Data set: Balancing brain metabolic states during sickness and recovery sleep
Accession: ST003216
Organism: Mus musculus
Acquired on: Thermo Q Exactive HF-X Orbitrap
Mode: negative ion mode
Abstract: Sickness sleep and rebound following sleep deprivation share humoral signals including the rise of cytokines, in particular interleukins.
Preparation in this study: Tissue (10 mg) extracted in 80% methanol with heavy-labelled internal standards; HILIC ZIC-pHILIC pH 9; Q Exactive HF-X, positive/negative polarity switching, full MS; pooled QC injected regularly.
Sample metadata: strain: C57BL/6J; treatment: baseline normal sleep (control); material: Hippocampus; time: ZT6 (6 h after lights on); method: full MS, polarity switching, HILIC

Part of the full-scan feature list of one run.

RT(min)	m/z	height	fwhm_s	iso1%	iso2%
11.72	230.5297	1.4e6	8	-	-
11.72	462.0668	6.6e5	8	-	-
11.72	368.9991	4.7e5	10	-	-
11.77	174.9752	2.5e6	12	-	-
11.77	173.0091	4.4e5	9	-	-
11.77	350.9731	3.9e5	21	-	-
11.79	143.1076	3.2e6	4	-	-
11.79	112.0515	2.3e6	19	-	-
11.79	296.8819	8.4e5	17	-	-
11.79	156.9620	7.2e5	11	-	-
11.79	156.9511	4.1e5	30	-	-
11.79	454.8354	3.5e5	15	-	-
11.81	256.9022	4.6e6	8	-	-
11.81	87.0451	3.3e6	11	-	-
11.81	174.9368	2.2e6	6	-	-
11.83	101.0606	4.4e6	6	-	-
11.83	93.0345	4.3e6	11	-	-
11.83	214.9365	2.9e6	7	-	-
11.83	176.9357	2.4e6	36	-	-
11.83	350.9080	6.7e5	32	-	-
11.83	147.9374	3.4e5	20	-	-
11.85	157.1232	4.4e6	19	-	-
11.85	156.9296	7.1e5	7	-	-
11.85	235.1702	5.8e5	73	-	-
11.86	174.9378	2.6e6	6	-	-
11.86	432.8659	1.2e6	20	-	-
11.86	278.8714	3.8e5	17	-	-
11.88	115.0763	4.5e6	6	-	-
11.88	159.9852	3.7e5	8	-	-
11.90	214.9365	2.7e6	16	-	-
11.92	138.0195	3.6e6	4	-	-
11.92	87.0450	3.1e6	12	-	-
11.92	174.9522	2.4e6	28	-	-
11.92	84.0090	1.6e6	12	-	-
11.92	354.8791	5.5e5	70	-	-
11.92	320.9778	5.2e5	8	-	-
11.92	496.9419	3.8e5	7	-	-
11.94	219.1752	4.2e6	11	-	-
11.94	174.9529	2.7e6	12	-	-
11.94	174.9387	2.0e6	7	-	-
